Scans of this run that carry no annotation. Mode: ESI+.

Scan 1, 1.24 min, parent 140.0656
strong (>30%): 96.079
medium (5-30%): 66.048 68.047 98.060 100.032 122.948 140.068

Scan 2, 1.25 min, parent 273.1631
strong (>30%): 88.942 130.062 140.070 159.095 161.093 204.058 216.074 217.102 230.124 231.086 248.104
medium (5-30%): 161.126 164.147 175.086 176.107 230.162

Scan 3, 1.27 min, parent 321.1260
strong (>30%): 321.130
weak (<5%): 149.018 187.053

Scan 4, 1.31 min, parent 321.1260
strong (>30%): 321.127
weak (<5%): 108.961 162.068 163.073 181.076 195.065 211.131 251.011 251.118 267.136 277.118 278.057 278.114 292.109 303.101

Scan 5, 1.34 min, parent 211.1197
strong (>30%): 182.083 211.122
medium (5-30%): 183.084
weak (<5%): 71.071 105.027 127.038 135.046 169.080 181.078 185.065 193.074

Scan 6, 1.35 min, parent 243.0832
strong (>30%): 114.096 243.084
medium (5-30%): 99.062 112.111 139.990 151.019 156.885 170.068 173.088 188.014 189.060 201.067 201.130 225.027 225.163 227.181 229.087

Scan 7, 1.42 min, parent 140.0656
strong (>30%): 52.998 96.079 140.066
medium (5-30%): 55.053 59.070 67.053 69.068 73.067 81.053 81.064 83.016 83.999 115.050

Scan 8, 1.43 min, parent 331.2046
strong (>30%): 331.203
medium (5-30%): 205.021 228.991 273.245 303.186 313.991 315.151 315.205
weak (<5%): 81.068 173.013 195.101 241.098

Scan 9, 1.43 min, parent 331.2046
strong (>30%): 331.205
medium (5-30%): 57.068 80.946 109.101 153.045 172.991 208.016 260.063 290.049 313.159
weak (<5%): 123.077 147.119 150.095 273.103 290.118 307.014 314.171 315.204

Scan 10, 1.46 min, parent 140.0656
strong (>30%): 53.038 57.937 68.049 115.052
medium (5-30%): 51.022 58.031 66.042 89.036

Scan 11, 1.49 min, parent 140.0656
strong (>30%): 96.078 97.078 115.055
medium (5-30%): 52.998 55.933 58.932 68.044 68.967 71.047 81.055 83.927 92.057 112.062 112.081 113.035 116.046 128.059 140.065

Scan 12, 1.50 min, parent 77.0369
strong (>30%): 77.037
medium (5-30%): 50.989 51.023 51.984 51.993 53.036 61.011 64.000 66.050

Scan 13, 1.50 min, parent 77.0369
strong (>30%): 51.022
medium (5-30%): 52.029 57.984 63.995 77.038
weak (<5%): 51.939 55.054

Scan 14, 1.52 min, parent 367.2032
strong (>30%): 367.209
medium (5-30%): 59.048 117.088
weak (<5%): 97.061 99.080 101.092 118.091 175.132 177.025 198.897 293.220 339.936 350.184 365.197

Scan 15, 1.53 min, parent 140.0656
strong (>30%): 53.000 96.076
medium (5-30%): 56.964 57.036 57.067 69.037 69.057 82.091 83.059 84.040 95.045 100.109 113.037 128.064 140.064
weak (<5%): 81.056 82.054 82.994

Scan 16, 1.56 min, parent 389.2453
strong (>30%): 389.249
weak (<5%): 141.102 145.181 211.066 221.181 317.180 371.196 373.204

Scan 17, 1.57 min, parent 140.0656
strong (>30%): 96.078 140.067
medium (5-30%): 81.069 82.063 115.054
weak (<5%): 52.999 55.935 59.068 72.051 92.050 123.083 126.026 128.061

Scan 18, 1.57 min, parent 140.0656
strong (>30%): 63.022 65.038 89.040 115.054
medium (5-30%): 55.052 62.014 62.022 67.052 87.021 88.030 96.045 101.037 114.047 116.058 128.058

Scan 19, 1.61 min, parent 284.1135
strong (>30%): 284.115
medium (5-30%): 74.101 113.107 169.007 196.100 199.025 229.013 242.020 243.168 267.107
weak (<5%): 175.071 227.113 259.996

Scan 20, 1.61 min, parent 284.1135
strong (>30%): 284.117
medium (5-30%): 95.046 108.043 111.079 113.961 123.076 163.039 166.046 166.121 170.083 182.091 201.002 213.137 227.136 231.055 231.107 258.222 269.096

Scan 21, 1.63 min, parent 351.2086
strong (>30%): 351.212
weak (<5%): 144.026 231.133 277.278 287.093 289.125 322.118 336.150 337.146

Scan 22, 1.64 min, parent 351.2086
strong (>30%): 351.213
medium (5-30%): 60.042 89.062 159.119 172.889 185.132 198.117 235.123 245.014 252.058 266.144 291.123 296.184 307.063 316.178 334.106 339.066
weak (<5%): 123.079

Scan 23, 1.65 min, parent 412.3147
strong (>30%): 412.319
weak (<5%): 98.094 116.069 139.072 205.258 263.851 269.131 277.134 291.198 293.144 304.092 318.207 324.225 341.049 350.999 396.159 397.222 397.246

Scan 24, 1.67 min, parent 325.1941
strong (>30%): 325.196
medium (5-30%): 86.095
weak (<5%): 68.897 85.062 87.099 112.073 133.086 138.022 179.065 191.098 213.156 233.161 234.172 262.170 282.142 289.179 298.121 309.165

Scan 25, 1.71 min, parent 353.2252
strong (>30%): 353.228
weak (<5%): 294.244 317.192 335.209 336.157

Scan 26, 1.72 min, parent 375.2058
strong (>30%): 183.075 189.032 195.129 251.064 306.021 333.032 347.246 357.172
medium (5-30%): 82.945 202.131 217.074 221.074 373.077

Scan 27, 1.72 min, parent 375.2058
strong (>30%): 375.209
medium (5-30%): 125.093 133.083 189.033 211.148 240.022 266.120 339.188 357.235 361.218
weak (<5%): 226.163 234.118 257.105 329.122 335.994 358.164 358.210 359.193

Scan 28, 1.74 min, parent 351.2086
strong (>30%): 351.212
weak (<5%): 87.099 101.058 112.109 114.094 239.107 264.110 292.079 293.155 317.179 333.196 334.192 336.190 337.153 343.108 349.355

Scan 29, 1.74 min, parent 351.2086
strong (>30%): 351.212
medium (5-30%): 88.994 101.055 168.134 179.098 209.117 315.174 323.303 333.208 336.064
weak (<5%): 131.094 194.050 210.108 227.090 253.153 262.208 291.130 325.161

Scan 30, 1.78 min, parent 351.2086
strong (>30%): 351.213
weak (<5%): 137.056 177.087 241.186 287.159 319.193 333.207 335.270 336.219 339.149

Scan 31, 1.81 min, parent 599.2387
strong (>30%): 599.244
medium (5-30%): 115.069 343.145 345.743 583.349 584.250 586.318
weak (<5%): 346.159 470.283 583.316

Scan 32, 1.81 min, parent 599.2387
strong (>30%): 599.243
medium (5-30%): 87.044 89.059 140.068 248.147 267.051 269.076 270.976 369.182 382.231 409.292
weak (<5%): 212.112 332.105 437.210 442.199 445.163 467.214 526.273

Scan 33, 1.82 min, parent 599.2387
strong (>30%): 437.188 599.239
medium (5-30%): 130.083 140.060 267.055 269.071 270.075 275.082 290.135 301.136 324.128 367.197 368.164 437.804 439.042 452.217
weak (<5%): 198.918 324.064

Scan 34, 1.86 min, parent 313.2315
strong (>30%): 277.212 295.226 313.235
medium (5-30%): 99.082 141.127 151.111 165.125 169.121 260.205 278.215 296.229 296.267
weak (<5%): 173.129

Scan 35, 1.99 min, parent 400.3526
strong (>30%): 400.351
weak (<5%): 95.078 294.194

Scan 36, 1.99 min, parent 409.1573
strong (>30%): 409.154
medium (5-30%): 125.053 144.109
weak (<5%): 119.080 161.077 211.119 258.180 259.147 263.085 274.102 390.159

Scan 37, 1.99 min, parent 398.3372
strong (>30%): 398.336
weak (<5%): 76.029 99.100 163.116 177.083 219.111 254.172 339.122 342.173 357.072 362.362 380.290 385.209

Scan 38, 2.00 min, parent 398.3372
strong (>30%): 98.090 398.334
medium (5-30%): 99.093
weak (<5%): 69.061 85.079 85.972 93.061 95.074 109.091 159.108 175.142 257.083

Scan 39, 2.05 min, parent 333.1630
strong (>30%): 333.163
medium (5-30%): 109.094
weak (<5%): 141.043 250.057 265.180 318.253

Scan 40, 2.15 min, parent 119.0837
strong (>30%): 119.086
medium (5-30%): 91.055
weak (<5%): 64.928 65.037 77.046 93.068 105.074 115.053 117.072

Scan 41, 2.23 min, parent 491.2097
strong (>30%): 435.149 491.211
medium (5-30%): 72.078 179.079 346.205 365.790 394.200 425.127 436.143 448.263 465.281 476.287
weak (<5%): 296.153 436.344

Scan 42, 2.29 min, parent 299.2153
strong (>30%): 57.071 162.135
medium (5-30%): 267.020 282.265

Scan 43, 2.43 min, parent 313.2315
strong (>30%): 121.062 232.102 295.082
medium (5-30%): 287.142

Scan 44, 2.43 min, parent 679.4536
strong (>30%): 679.461
weak (<5%): 287.137

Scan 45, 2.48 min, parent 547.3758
strong (>30%): 547.384
weak (<5%): 125.127

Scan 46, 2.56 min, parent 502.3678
strong (>30%): 485.340 502.366
medium (5-30%): 89.054 133.078 177.103 271.136 359.196 486.339 487.337
weak (<5%): 149.031 292.221

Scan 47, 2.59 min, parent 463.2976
strong (>30%): 68.010 215.072 463.292
medium (5-30%): 97.010 98.026 111.023 112.035 127.023 142.043 156.064 157.067 199.076 200.022 305.151 337.143 338.146 377.170 445.269

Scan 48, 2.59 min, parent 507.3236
strong (>30%): 507.316
medium (5-30%): 52.989 55.045 85.092 111.033 112.035 142.044 155.052 156.061 170.093 171.046 173.124 329.219 382.191 421.198
weak (<5%): 185.094 215.077 287.123

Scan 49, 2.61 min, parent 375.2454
strong (>30%): 57.060 71.075
medium (5-30%): 87.031 89.053 126.042 143.078 165.955 182.103 213.111 275.165 293.186 295.174 303.187 362.063

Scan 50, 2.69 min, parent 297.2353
strong (>30%): 297.238
weak (<5%): 67.055 149.128 170.976 200.199 279.229 280.235

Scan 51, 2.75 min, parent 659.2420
strong (>30%): 659.251
medium (5-30%): 187.113 624.429
weak (<5%): 320.669 359.125 430.047 493.195 519.310 645.414 654.796

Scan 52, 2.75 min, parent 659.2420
strong (>30%): 659.250
medium (5-30%): 117.052 177.106 265.171 642.040
weak (<5%): 119.067 133.086 155.068 178.113 251.165 327.222 405.326 435.272 486.293 519.263 607.147 607.393 655.372

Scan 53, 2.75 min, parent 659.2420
strong (>30%): 659.251
medium (5-30%): 59.048 85.993 133.088 182.899 220.185 266.172 302.176 305.061 309.286 355.270 437.229 493.199 515.784 525.181 526.164 543.250 598.383

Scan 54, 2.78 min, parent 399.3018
strong (>30%): 70.064 100.042 105.074 152.137 283.271 296.285
medium (5-30%): 181.085 285.066

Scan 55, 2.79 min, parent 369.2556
strong (>30%): 283.264
medium (5-30%): 90.095 100.077
weak (<5%): 135.077 284.266 297.105

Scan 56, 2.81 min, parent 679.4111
strong (>30%): 679.420
weak (<5%): 414.261

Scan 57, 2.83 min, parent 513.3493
strong (>30%): 513.354
medium (5-30%): 287.190
weak (<5%): 202.177 340.371 374.232 427.250 511.314

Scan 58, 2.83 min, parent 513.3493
strong (>30%): 513.353
medium (5-30%): 92.062 101.061 217.061
weak (<5%): 64.977 108.079 222.118 235.136 275.161 315.777 328.223 333.189 376.251 481.319 496.364 497.296 510.434

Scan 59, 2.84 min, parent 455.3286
strong (>30%): 455.336

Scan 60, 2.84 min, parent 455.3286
strong (>30%): 455.335
weak (<5%): 455.208

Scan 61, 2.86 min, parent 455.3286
strong (>30%): 455.335
weak (<5%): 347.253

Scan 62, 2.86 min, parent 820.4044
strong (>30%): 820.411
medium (5-30%): 87.077 104.077 156.082
weak (<5%): 59.051 702.632 806.498 812.039

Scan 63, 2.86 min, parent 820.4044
strong (>30%): 820.417
medium (5-30%): 119.084 181.171 185.117 203.130 244.160 425.263 435.226 562.354 600.894 755.437 802.460
weak (<5%): 233.173 311.009 402.787 408.923 455.333 474.255

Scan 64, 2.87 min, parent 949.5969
strong (>30%): 258.253 460.282 558.372 783.473 945.882 946.687
medium (5-30%): 945.207

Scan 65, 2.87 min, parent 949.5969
strong (>30%): 949.603
medium (5-30%): 187.135 443.123 542.493 681.053 716.574 822.487 823.498 881.583 945.396
weak (<5%): 339.835

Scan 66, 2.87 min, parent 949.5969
strong (>30%): 117.096 160.033 187.069 242.279 297.077 306.138 312.297 395.251 496.301 722.437 822.504 823.510 864.435
medium (5-30%): 57.033 115.073 495.311 593.549 600.182

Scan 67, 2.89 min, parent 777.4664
strong (>30%): 777.473
weak (<5%): 105.032 441.255 728.081 728.492 754.088 769.108 775.218

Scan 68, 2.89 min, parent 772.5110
strong (>30%): 772.515
medium (5-30%): 495.348 545.344 591.439 706.469 723.473
weak (<5%): 237.149 437.181 495.797 506.328 629.353 688.474 705.469 724.473 724.561 725.477 754.521 770.374

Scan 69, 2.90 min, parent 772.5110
strong (>30%): 153.084 705.453 723.453 724.473 772.510
medium (5-30%): 185.117 204.147 291.211 303.235 319.203 319.226 365.223 419.280 451.364 469.272 481.319 689.448 706.444

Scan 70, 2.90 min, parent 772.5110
strong (>30%): 59.049 107.084 127.105 138.127 139.068 153.089 175.952 181.126 185.119 187.117 237.148 281.179 305.171 406.320 419.275 460.179 495.331 688.514

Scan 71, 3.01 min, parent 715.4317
strong (>30%): 176.114 206.143

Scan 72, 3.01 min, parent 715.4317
strong (>30%): 715.440
weak (<5%): 75.041 117.090 194.930 236.145 237.103 240.875 309.267 452.342 461.404 485.287 495.327 516.359 648.475 649.485 683.409

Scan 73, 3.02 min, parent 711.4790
strong (>30%): 711.487
medium (5-30%): 107.077 183.133 645.425 662.431 665.451 693.445
weak (<5%): 251.159 252.158 305.207 324.217 388.266 434.309 644.425 646.452 661.449 663.451 678.459

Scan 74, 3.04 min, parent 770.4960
strong (>30%): 770.503
medium (5-30%): 151.038 465.296 686.429 703.434 703.483 704.438 704.473 721.447
weak (<5%): 489.562 493.317 735.440

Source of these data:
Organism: Antarctic bacteria
MS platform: Agilent QTOF
Treatment: untreated control
Medium: SCA
Title: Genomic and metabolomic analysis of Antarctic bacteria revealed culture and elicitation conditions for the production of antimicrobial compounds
